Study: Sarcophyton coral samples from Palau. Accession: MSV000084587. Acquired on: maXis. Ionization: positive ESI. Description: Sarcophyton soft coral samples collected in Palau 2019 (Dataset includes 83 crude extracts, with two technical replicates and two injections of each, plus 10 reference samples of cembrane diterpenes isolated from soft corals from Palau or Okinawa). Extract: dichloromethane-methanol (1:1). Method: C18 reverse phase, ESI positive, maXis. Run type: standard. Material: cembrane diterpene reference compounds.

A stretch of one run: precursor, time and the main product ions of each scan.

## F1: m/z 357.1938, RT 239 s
[(134.9835 2.5);(158.9052 2.5);(169.9352 1.9);(189.1131 1.9);(214.8960 2.5);(220.9184 3.1);(228.9580 1.9);(313.1688 2.5);(355.1772 38.8);(357.1942 100.0)]

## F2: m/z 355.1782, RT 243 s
[(134.0431 2.8);(155.0650 2.7);(159.0241 3.0);(214.8991 3.2);(243.9152 2.8);(266.8935 3.3);(353.1609 6.2);(355.1773 100.0)]

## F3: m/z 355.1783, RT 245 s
[(123.0136 5.7);(162.8985 4.7);(229.0642 4.7);(353.1671 14.0);(355.1786 100.0)]

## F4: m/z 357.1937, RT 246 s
[(95.0538 4.1);(115.9276 1.9);(145.0214 1.8);(178.8646 1.8);(215.0050 2.0);(225.1011 1.9);(232.9456 1.9);(252.9305 1.8);(355.1790 19.1);(357.1929 100.0)]

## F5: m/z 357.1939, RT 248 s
[(84.9262 8.4);(121.0349 4.3);(131.0591 4.5);(143.0670 6.8);(220.8584 4.2);(224.9234 5.2);(355.1760 72.8);(357.1943 100.0)]

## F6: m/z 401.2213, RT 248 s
[(115.9311 9.8);(133.9436 7.5);(194.9151 7.8);(208.9706 6.3);(224.9212 7.2);(290.9423 7.4);(316.8525 6.0);(339.1868 10.6);(343.1778 9.4);(401.2214 100.0)]

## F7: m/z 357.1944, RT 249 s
[(90.9465 6.0);(186.9358 4.2);(188.8985 5.1);(195.1042 4.7);(211.1263 4.5);(225.1501 4.0);(344.8902 4.6);(355.1762 60.3);(357.1942 100.0)]

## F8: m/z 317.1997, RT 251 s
[(105.0402 79.0);(107.0554 100.0);(119.0561 73.5);(131.0583 48.3);(133.0742 94.6);(143.0602 60.5);(157.0773 52.6);(159.0928 64.3);(161.0720 53.0);(161.1087 44.6)]

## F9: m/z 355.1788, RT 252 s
[(119.0567 3.2);(150.9817 4.4);(156.9921 3.3);(188.8986 3.9);(220.9163 4.2);(280.1563 3.8);(280.9135 3.4);(337.1449 3.8);(353.1629 4.4);(355.1780 100.0)]

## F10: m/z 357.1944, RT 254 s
[(135.0589 1.4);(145.0769 1.7);(171.0918 1.4);(183.1000 1.4);(206.9072 1.9);(256.9179 1.6);(339.1815 1.4);(355.1813 13.0);(355.2161 4.3);(357.1942 100.0)]

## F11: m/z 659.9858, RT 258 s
[(339.1824 42.7);(340.1921 13.6);(341.1975 100.0);(342.1989 22.0);(343.2161 24.3);(344.2173 7.0);(355.1798 9.0);(357.1964 17.6);(358.1996 8.2);(359.2102 15.5)]

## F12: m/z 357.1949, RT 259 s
[(105.0393 3.3);(160.8986 3.9);(179.0847 3.0);(206.9075 3.9);(209.1117 4.2);(224.9194 3.8);(242.9001 3.0);(355.1760 23.5);(355.2144 11.2);(357.1943 100.0)]

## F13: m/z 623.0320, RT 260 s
[(331.9437 10.5);(393.9639 19.0);(413.9698 13.5);(415.9661 12.7);(455.9830 16.9);(475.9900 18.8);(477.9860 33.9);(540.0041 87.4);(558.0153 27.7);(623.0327 100.0)]

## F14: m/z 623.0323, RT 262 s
[(393.9622 18.8);(413.9696 12.8);(415.9660 11.2);(455.9814 17.4);(475.9894 16.3);(477.9848 32.4);(540.0034 87.9);(541.0057 9.3);(558.0146 28.3);(623.0314 100.0)]

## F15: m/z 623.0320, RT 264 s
[(331.9430 11.5);(393.9629 19.2);(413.9703 12.3);(415.9658 11.8);(455.9820 15.9);(475.9896 19.1);(477.9851 29.6);(540.0043 84.8);(558.0150 27.8);(623.0321 100.0)]

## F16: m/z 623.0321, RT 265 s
[(393.9630 18.5);(413.9713 11.0);(415.9644 10.1);(455.9817 14.5);(475.9893 19.1);(477.9855 31.6);(540.0042 75.5);(541.0071 8.8);(558.0151 25.3);(623.0317 100.0)]

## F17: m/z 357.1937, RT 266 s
[(90.9467 3.9);(131.0577 3.6);(145.0806 3.6);(158.9048 3.0);(177.0655 2.9);(224.1353 2.7);(315.1433 3.4);(355.1795 18.1);(357.1930 100.0)]

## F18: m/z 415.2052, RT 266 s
[(119.0569 100.0);(161.0698 41.1);(163.0501 30.4);(177.0685 14.7);(220.0888 28.1);(231.1195 13.6);(341.1982 38.6);(357.1589 31.1);(385.1902 61.8);(386.1971 14.2)]

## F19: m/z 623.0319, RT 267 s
[(393.9640 18.3);(413.9706 11.9);(415.9669 9.8);(455.9825 16.1);(475.9891 19.1);(477.9845 30.7);(540.0040 79.9);(541.0067 9.4);(558.0152 28.6);(623.0317 100.0)]

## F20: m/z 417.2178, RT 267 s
[(119.0559 56.2);(161.0694 86.0);(163.0505 40.9);(220.0892 36.6);(231.1191 32.2);(341.1977 55.6);(357.1548 33.4);(357.1940 35.2);(385.1909 100.0);(417.2178 49.9)]

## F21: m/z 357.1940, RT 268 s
[(109.0722 2.2);(118.9841 1.7);(144.8935 1.8);(188.8970 2.9);(206.9120 3.9);(214.9003 1.9);(220.9160 2.9);(355.1782 14.3);(355.2206 2.7);(357.1945 100.0)]

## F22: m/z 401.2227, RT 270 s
[(115.9331 7.2);(144.9655 3.5);(206.9106 3.5);(214.9030 4.3);(240.9241 3.6);(339.1810 10.0);(340.1818 5.6);(341.1944 8.4);(399.2039 4.6);(401.2212 100.0)]

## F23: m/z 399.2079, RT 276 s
[(122.9855 4.3);(133.9423 5.5);(148.9876 4.9);(187.0922 3.5);(334.9183 3.7);(337.1648 7.9);(339.1816 24.3);(341.1970 17.7);(357.1927 5.5);(399.2070 100.0)]

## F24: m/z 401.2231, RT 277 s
[(115.9299 5.7);(133.0749 1.8);(133.9429 1.9);(149.0735 2.1);(194.9128 2.2);(339.1828 2.9);(341.1980 12.0);(342.2002 5.1);(399.2079 11.6);(401.2224 100.0)]

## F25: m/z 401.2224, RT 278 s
[(115.9305 8.4);(188.8964 4.8);(213.0276 4.4);(257.1742 4.1);(303.9937 4.3);(339.1812 12.7);(341.1982 22.2);(342.2025 7.9);(399.2066 18.6);(401.2228 100.0)]

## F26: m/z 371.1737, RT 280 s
[(100.9405 9.0);(188.9002 5.2);(204.0183 5.3);(247.9157 9.9);(327.1094 9.9);(343.1406 100.0);(344.1461 16.7);(355.9491 8.4);(369.2102 6.0);(371.1741 17.5)]

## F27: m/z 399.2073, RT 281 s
[(105.0433 2.7);(112.9638 3.0);(115.9316 5.1);(168.9912 2.9);(206.9129 2.7);(339.1838 17.1);(340.1868 6.4);(341.1972 27.0);(393.9699 2.5);(399.2066 100.0)]

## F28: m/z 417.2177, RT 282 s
[(161.0701 58.5);(163.0497 27.8);(177.0681 24.3);(190.0750 24.3);(220.0894 21.4);(231.1196 22.2);(341.1984 100.0);(357.1567 33.8);(357.1922 31.4);(385.1887 38.5)]

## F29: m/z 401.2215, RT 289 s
[(115.9299 2.4);(133.9413 3.8);(148.9868 2.3);(329.1657 2.1);(339.1824 7.1);(340.1831 2.4);(341.1985 21.5);(342.2046 4.0);(399.2020 14.9);(401.2223 100.0)]

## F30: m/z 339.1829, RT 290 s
[(119.0555 3.1);(143.0591 3.1);(145.0758 3.9);(160.9024 3.3);(168.0395 2.8);(214.8931 3.8);(232.9104 2.9);(252.9337 3.3);(339.1822 100.0)]

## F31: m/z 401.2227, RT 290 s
[(115.9339 6.5);(133.9426 7.3);(148.9686 7.0);(206.9099 4.1);(222.9975 4.7);(339.1825 15.0);(341.1989 24.3);(375.1754 4.9);(399.2034 14.2);(401.2224 100.0)]

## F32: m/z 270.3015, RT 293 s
[(98.9434 2.1);(102.0974 2.3);(132.9008 1.5);(145.0267 1.3);(145.0733 1.4);(148.9861 1.2);(184.1855 1.8);(186.1998 41.6);(187.2031 6.2);(270.3012 100.0)]

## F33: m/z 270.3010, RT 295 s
[(102.0974 3.0);(119.0574 0.7);(130.9758 0.7);(184.1853 3.2);(186.2005 32.5);(187.2036 4.4);(226.2374 0.9);(270.3008 100.0)]

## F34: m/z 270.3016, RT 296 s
[(85.0678 1.1);(102.0962 4.2);(119.0565 0.7);(145.0732 0.8);(176.9847 0.7);(184.1848 1.6);(186.2008 28.9);(187.2038 3.0);(188.8987 1.3);(270.3013 100.0)]

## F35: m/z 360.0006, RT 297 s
[(133.0743 17.2);(147.0925 13.8);(161.1093 13.2);(173.1096 15.4);(199.1262 13.7);(255.1950 35.6);(283.1917 11.3);(301.2045 15.4);(318.2312 100.0);(319.2266 18.2)]

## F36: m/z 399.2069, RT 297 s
[(98.9554 2.3);(313.1725 2.4);(331.1869 10.6);(339.1818 17.1);(340.1902 3.7);(341.1992 100.0);(342.2024 23.5);(357.1596 2.6);(375.1796 6.6);(399.2058 75.4)]

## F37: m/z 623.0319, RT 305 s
[(393.9636 15.8);(413.9699 8.9);(415.9648 10.9);(455.9829 16.1);(475.9903 15.8);(477.9858 29.0);(540.0041 76.5);(541.0068 8.8);(558.0146 24.9);(623.0324 100.0)]

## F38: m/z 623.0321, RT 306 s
[(393.9633 17.2);(413.9688 10.4);(415.9664 11.6);(455.9822 14.7);(475.9907 18.6);(477.9856 31.2);(540.0036 78.1);(541.0070 9.7);(558.0157 25.3);(623.0318 100.0)]

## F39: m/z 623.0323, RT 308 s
[(331.9431 10.0);(393.9627 19.3);(413.9706 11.6);(415.9640 9.3);(455.9823 15.7);(475.9905 19.6);(477.9845 31.0);(540.0041 84.9);(558.0154 27.6);(623.0323 100.0)]

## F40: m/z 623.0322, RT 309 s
[(331.9435 11.4);(393.9630 22.7);(413.9695 13.9);(415.9674 12.1);(455.9832 18.3);(475.9889 22.2);(477.9854 34.6);(540.0037 89.7);(558.0151 30.9);(623.0311 100.0)]

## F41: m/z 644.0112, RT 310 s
[(325.2052 22.0);(327.1740 6.8);(327.2222 19.9);(337.1658 6.0);(339.1833 9.7);(341.1966 100.0);(342.2014 23.2);(343.2110 8.4);(622.0333 6.1);(644.0118 27.9)]

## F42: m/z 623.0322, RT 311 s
[(393.9630 18.7);(413.9697 12.0);(415.9654 12.2);(455.9824 16.4);(475.9892 18.6);(477.9847 33.0);(540.0039 89.2);(541.0067 9.5);(558.0150 27.6);(623.0317 100.0)]

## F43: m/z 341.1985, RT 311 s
[(79.0187 1.2);(95.0579 1.0);(119.0583 1.1);(149.0691 1.0);(161.1099 1.2);(232.9101 1.1);(232.9498 1.9);(339.1319 1.0);(339.1846 16.5);(341.1988 100.0)]

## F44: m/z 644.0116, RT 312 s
[(325.2048 10.6);(327.1773 8.2);(327.2189 20.3);(333.2030 6.8);(339.1819 27.0);(341.1981 100.0);(342.2031 21.3);(343.2149 6.9);(602.0266 6.3);(644.0130 40.2)]

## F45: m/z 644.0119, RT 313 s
[(325.1998 8.6);(327.2207 10.1);(328.2296 5.6);(339.1885 7.8);(341.1978 100.0);(342.2021 33.5);(343.2061 8.2);(602.0295 4.8);(622.0272 5.3);(644.0097 22.7)]

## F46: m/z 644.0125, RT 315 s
[(325.2068 11.8);(326.2070 6.6);(327.2177 19.3);(328.2215 10.9);(340.2119 6.2);(341.1979 100.0);(342.2031 33.1);(343.2180 5.8);(583.3539 9.6);(644.0070 28.5)]

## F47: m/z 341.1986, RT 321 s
[(119.0343 3.0);(121.0738 3.8);(186.9003 3.6);(214.8908 3.3);(220.8470 3.1);(250.9638 3.4);(257.0232 3.3);(279.1083 3.3);(339.1810 20.7);(341.1997 100.0)]

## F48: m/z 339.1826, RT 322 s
[(121.0734 8.3);(135.0539 7.0);(146.0887 5.5);(180.9065 5.3);(222.9616 5.3);(230.9468 6.0);(267.9021 6.0);(276.8893 6.1);(291.0568 6.2);(339.1819 100.0)]

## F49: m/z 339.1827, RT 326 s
[(95.0534 4.3);(97.9608 3.9);(121.0352 5.3);(145.0754 4.4);(149.0718 4.8);(214.9062 5.5);(243.9316 3.9);(337.1800 5.2);(339.1816 100.0)]

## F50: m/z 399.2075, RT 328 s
[(115.9324 3.0);(140.9960 3.5);(153.0706 3.4);(235.1140 3.0);(287.9878 3.1);(339.1816 14.7);(341.1988 11.1);(342.1968 3.5);(373.9548 3.0);(399.2068 100.0)]

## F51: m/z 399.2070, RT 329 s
[(115.9309 3.7);(130.9756 4.2);(133.9439 2.5);(188.9004 2.2);(203.0899 2.9);(211.0417 1.9);(289.1015 3.6);(339.1841 14.1);(341.2025 6.2);(399.2072 100.0)]

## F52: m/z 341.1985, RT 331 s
[(105.0405 8.8);(119.0549 8.5);(147.0897 6.9);(176.9218 4.5);(207.9025 4.3);(224.9231 9.9);(254.9251 4.2);(339.1815 5.8);(341.1983 100.0)]

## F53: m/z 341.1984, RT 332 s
[(79.0197 4.4);(95.0523 4.7);(130.9740 4.1);(160.8989 4.1);(205.0621 4.9);(228.8881 4.8);(232.9461 4.2);(247.1018 4.6);(339.1828 11.0);(341.1975 100.0)]

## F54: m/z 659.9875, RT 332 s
[(235.1328 4.2);(339.1815 19.6);(341.1970 100.0);(342.1973 8.3);(343.2134 20.2);(355.2173 4.1);(428.0264 5.3);(454.8510 5.0);(498.3530 4.1);(602.0128 4.7)]

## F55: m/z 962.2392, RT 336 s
[(226.9306 2.9);(339.1844 12.5);(340.1868 7.4);(341.1982 100.0);(342.2024 19.2);(343.2133 3.1);(357.1944 2.8);(644.0110 30.5);(645.0076 7.5)]

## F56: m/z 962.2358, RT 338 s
[(226.9339 2.8);(325.2021 3.2);(339.1809 15.9);(340.1856 4.8);(341.1982 100.0);(342.2035 29.5);(343.2098 5.4);(357.1934 5.6);(644.0099 33.3);(645.0154 8.2)]

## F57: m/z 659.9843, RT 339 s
[(339.1830 16.1);(341.1983 100.0);(342.2004 32.7);(343.1780 7.5);(343.2137 25.4);(352.8518 4.7)]

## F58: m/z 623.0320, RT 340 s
[(393.9632 18.1);(413.9705 11.5);(415.9663 10.7);(455.9823 15.7);(475.9893 18.2);(477.9864 32.7);(540.0043 85.4);(541.0056 10.1);(558.0159 24.0);(623.0313 100.0)]

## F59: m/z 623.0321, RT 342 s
[(393.9629 19.4);(413.9707 11.6);(415.9661 12.5);(455.9830 15.5);(475.9886 15.3);(477.9854 30.6);(540.0040 82.2);(541.0065 10.0);(558.0161 25.3);(623.0323 100.0)]

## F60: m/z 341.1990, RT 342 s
[(95.0549 6.3);(135.0901 6.2);(165.0722 6.1);(196.8811 4.4);(232.9092 5.2);(250.9251 7.3);(325.1223 6.0);(339.1402 6.5);(339.1811 9.3);(341.1980 100.0)]
